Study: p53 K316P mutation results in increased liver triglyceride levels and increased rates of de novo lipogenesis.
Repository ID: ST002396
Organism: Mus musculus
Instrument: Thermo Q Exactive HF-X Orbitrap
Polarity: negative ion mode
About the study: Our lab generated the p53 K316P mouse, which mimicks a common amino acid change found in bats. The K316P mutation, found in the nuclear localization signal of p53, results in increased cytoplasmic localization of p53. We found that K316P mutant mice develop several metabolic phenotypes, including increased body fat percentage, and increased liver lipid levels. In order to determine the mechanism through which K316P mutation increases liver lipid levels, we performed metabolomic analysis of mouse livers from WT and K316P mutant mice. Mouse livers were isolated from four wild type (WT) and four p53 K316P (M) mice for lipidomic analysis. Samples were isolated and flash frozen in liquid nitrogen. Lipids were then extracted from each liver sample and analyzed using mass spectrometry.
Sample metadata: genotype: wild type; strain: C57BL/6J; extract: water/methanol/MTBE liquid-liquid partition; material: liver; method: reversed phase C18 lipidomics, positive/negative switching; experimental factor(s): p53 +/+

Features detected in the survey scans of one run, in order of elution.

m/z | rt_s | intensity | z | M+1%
524.300 | 251 | 1.4e5 | - | -
433.011 | 251 | 7.1e4 | - | -
240.990 | 253 | 9.0e4 | - | -
342.981 | 253 | 7.6e4 | - | -
525.018 | 254 | 1.3e5 | - | -
419.013 | 254 | 6.8e4 | - | -
399.026 | 254 | 6.6e4 | - | -
1198.819 | 255 | 1.2e5 | - | -
373.010 | 255 | 9.9e4 | - | -
603.355 | 255 | 7.2e4 | - | -
466.294 | 257 | 1.9e5 | - | -
451.019 | 258 | 8.9e4 | - | -
320.997 | 258 | 7.4e4 | - | -
467.014 | 258 | 7.3e4 | - | -
863.553 | 259 | 2.1e5 | 1 | 42
540.090 | 259 | 1.5e5 | - | -
501.036 | 259 | 8.7e4 | - | -
398.988 | 259 | 8.4e4 | - | -
375.007 | 259 | 7.5e4 | - | -
493.011 | 259 | 7.4e4 | - | -
862.608 | 261 | 3.2e5 | - | -
235.926 | 261 | 1.0e5 | - | -
861.607 | 261 | 9.2e4 | - | -
279.164 | 261 | 7.9e4 | - | -
382.994 | 261 | 7.1e4 | - | -
327.233 | 262 | 4.9e5 | 1 | 25
218.988 | 262 | 8.4e4 | - | -
404.998 | 262 | 6.4e4 | - | -
488.076 | 263 | 8.0e4 | - | -
218.759 | 265 | 1.5e5 | - | -
1091.755 | 265 | 1.5e5 | - | -
863.614 | 265 | 1.3e5 | - | -
843.065 | 265 | 1.1e5 | - | -
355.020 | 265 | 1.1e5 | - | -
383.014 | 265 | 9.6e4 | - | -
433.010 | 265 | 9.2e4 | - | -
344.997 | 265 | 8.4e4 | - | -
524.998 | 265 | 7.6e4 | - | -
343.000 | 265 | 7.4e4 | - | -
637.516 | 265 | 6.1e4 | - | -
302.208 | 268 | 1.9e5 | - | -
218.766 | 268 | 1.9e5 | - | -
1185.834 | 268 | 1.7e5 | - | -
300.991 | 268 | 1.1e5 | - | -
309.280 | 268 | 1.0e5 | - | -
338.988 | 268 | 9.1e4 | - | -
319.000 | 268 | 8.5e4 | - | -
465.017 | 269 | 1.0e5 | - | -
346.994 | 269 | 7.9e4 | - | -
339.007 | 269 | 7.8e4 | - | -
862.583 | 270 | 2.1e5 | - | -
487.020 | 270 | 1.0e5 | - | -
363.007 | 270 | 1.0e5 | - | -
471.008 | 270 | 9.7e4 | - | -
355.000 | 271 | 1.2e5 | - | -
242.986 | 271 | 1.2e5 | - | -
216.989 | 271 | 1.2e5 | - | -
456.992 | 271 | 1.1e5 | - | -
204.989 | 271 | 1.0e5 | - | -
387.007 | 271 | 9.7e4 | - | -
283.001 | 271 | 8.6e4 | - | -
331.000 | 271 | 7.5e4 | - | -
361.010 | 271 | 7.5e4 | - | -
307.000 | 273 | 1.2e5 | - | -
380.997 | 273 | 1.0e5 | - | -
453.017 | 273 | 9.9e4 | - | -
278.987 | 273 | 8.3e4 | - | -
455.014 | 274 | 1.4e5 | - | -
457.010 | 274 | 1.2e5 | - | -
334.994 | 274 | 1.0e5 | - | -
429.106 | 276 | 3.7e5 | - | -
669.507 | 276 | 2.7e5 | - | -
423.008 | 276 | 1.1e5 | - | -
232.984 | 276 | 1.0e5 | - | -
218.763 | 277 | 3.6e5 | - | -
782.617 | 277 | 3.1e5 | - | -
411.243 | 277 | 1.8e5 | - | -
341.196 | 277 | 1.2e5 | - | -
498.042 | 277 | 1.1e5 | - | -
365.164 | 278 | 3.6e5 | - | -
804.264 | 278 | 3.0e5 | - | -
469.285 | 278 | 2.9e5 | - | -
714.291 | 278 | 2.4e5 | - | -
327.180 | 278 | 2.3e5 | - | -
637.354 | 278 | 2.0e5 | - | -
1665.958 | 278 | 1.8e5 | - | -
440.999 | 278 | 1.6e5 | - | -
656.516 | 278 | 1.4e5 | - | -
893.041 | 278 | 1.3e5 | - | -
323.190 | 280 | 2.8e5 | - | -
627.488 | 280 | 2.3e5 | - | -
341.109 | 280 | 1.6e5 | - | -
439.135 | 281 | 4.1e5 | - | -
653.265 | 281 | 2.2e5 | - | -
909.038 | 281 | 1.8e5 | - | -
788.513 | 281 | 1.6e5 | - | -
471.268 | 281 | 1.4e5 | - | -
264.991 | 281 | 1.3e5 | - | -
370.995 | 281 | 1.1e5 | - | -
365.237 | 283 | 3.1e5 | - | -
573.332 | 283 | 2.0e5 | - | -
395.145 | 283 | 1.9e5 | - | -
297.244 | 283 | 1.9e5 | - | -
651.497 | 283 | 1.8e5 | - | -
1615.091 | 284 | 1.1e6 | 1 | 81
636.351 | 284 | 8.1e5 | - | -
279.164 | 284 | 7.3e5 | - | -
1159.714 | 284 | 6.4e5 | 1 | 78
608.267 | 284 | 6.3e5 | 1 | 38
485.279 | 284 | 5.6e5 | 1 | 21
1227.699 | 284 | 5.1e5 | 1 | 74
449.164 | 284 | 4.3e5 | - | -
1683.074 | 284 | 4.2e5 | 1 | 80
668.288 | 284 | 3.7e5 | - | -
509.289 | 284 | 3.4e5 | - | -
1191.650 | 284 | 3.4e5 | - | -
658.528 | 284 | 3.4e5 | - | -
307.195 | 284 | 3.2e5 | - | -
507.315 | 284 | 3.2e5 | - | -
653.512 | 284 | 3.0e5 | - | -
435.360 | 284 | 2.1e5 | - | -
351.221 | 284 | 1.8e5 | - | -
1751.061 | 284 | 1.6e5 | - | -
417.212 | 284 | 1.6e5 | - | -
271.228 | 284 | 1.5e5 | - | -
670.507 | 284 | 1.5e5 | - | -
772.325 | 284 | 1.5e5 | - | -
490.995 | 284 | 1.4e5 | - | -
397.227 | 286 | 1.5e6 | 1 | 23
337.206 | 286 | 1.3e6 | 1 | 20
381.232 | 286 | 8.6e5 | 1 | 21
421.227 | 286 | 6.8e5 | 1 | 36
329.249 | 286 | 6.1e5 | - | -
473.283 | 286 | 6.0e5 | 1 | 30
425.258 | 286 | 6.0e5 | 1 | 25
639.532 | 286 | 4.6e5 | 1 | 44
242.176 | 286 | 4.4e5 | - | -
736.276 | 286 | 4.2e5 | 1 | 41
529.306 | 286 | 3.5e5 | - | -
1295.688 | 286 | 3.2e5 | - | -
704.338 | 286 | 3.1e5 | - | -
558.335 | 286 | 3.1e5 | - | -
637.517 | 286 | 2.9e5 | - | -
790.633 | 286 | 2.9e5 | - | -
409.263 | 286 | 2.7e5 | - | -
508.132 | 286 | 2.6e5 | - | -
557.337 | 286 | 2.4e5 | - | -
367.217 | 286 | 2.3e5 | - | -
275.169 | 286 | 2.0e5 | - | -
481.333 | 286 | 1.8e5 | - | -
834.484 | 286 | 1.7e5 | - | -
568.620 | 286 | 1.6e5 | - | -
401.004 | 286 | 1.4e5 | - | -
297.153 | 287 | 1.4e6 | 1 | 19
441.253 | 287 | 8.1e5 | 1 | 22
218.765 | 287 | 4.1e5 | - | -
1003.674 | 287 | 3.8e5 | 1 | 72
792.648 | 287 | 2.6e5 | - | -
768.601 | 287 | 2.5e5 | - | -
513.310 | 287 | 2.2e5 | - | -
255.233 | 287 | 1.9e5 | - | -
713.286 | 287 | 1.8e5 | - | -
617.359 | 287 | 1.5e5 | - | -
336.991 | 287 | 1.4e5 | - | -
279.233 | 288 | 5.7e5 | - | -
780.604 | 288 | 2.4e5 | 1 | 70
594.378 | 288 | 2.3e5 | - | -
534.357 | 290 | 3.0e5 | - | -
807.624 | 290 | 2.7e5 | - | -
453.304 | 290 | 2.2e5 | - | -
408.992 | 290 | 1.2e5 | - | -
343.000 | 290 | 8.3e4 | - | -
832.477 | 291 | 1.2e6 | 1 | 50
467.014 | 291 | 1.2e5 | - | -
415.135 | 293 | 1.4e5 | - | -
463.001 | 294 | 1.1e5 | - | -
268.985 | 294 | 1.1e5 | - | -
373.010 | 294 | 1.0e5 | - | -
368.997 | 294 | 9.8e4 | - | -
415.019 | 294 | 8.7e4 | - | -
288.991 | 294 | 8.0e4 | - | -
480.151 | 295 | 1.8e5 | - | -
391.001 | 295 | 1.4e5 | - | -
623.300 | 295 | 1.2e5 | - | -
437.004 | 295 | 1.1e5 | - | -
316.984 | 295 | 1.1e5 | - | -
406.995 | 295 | 9.9e4 | - | -
808.629 | 295 | 9.7e4 | - | -
292.984 | 295 | 8.0e4 | - | -
629.505 | 297 | 4.6e5 | 1 | 31
657.526 | 297 | 1.6e5 | - | -
616.284 | 297 | 1.2e5 | - | -
684.272 | 297 | 1.2e5 | - | -
365.005 | 297 | 1.1e5 | - | -
648.499 | 297 | 1.0e5 | - | -
452.998 | 297 | 1.0e5 | - | -
425.004 | 297 | 1.0e5 | - | -
324.991 | 297 | 9.2e4 | - | -
257.005 | 297 | 9.2e4 | - | -
291.007 | 297 | 9.1e4 | - | -
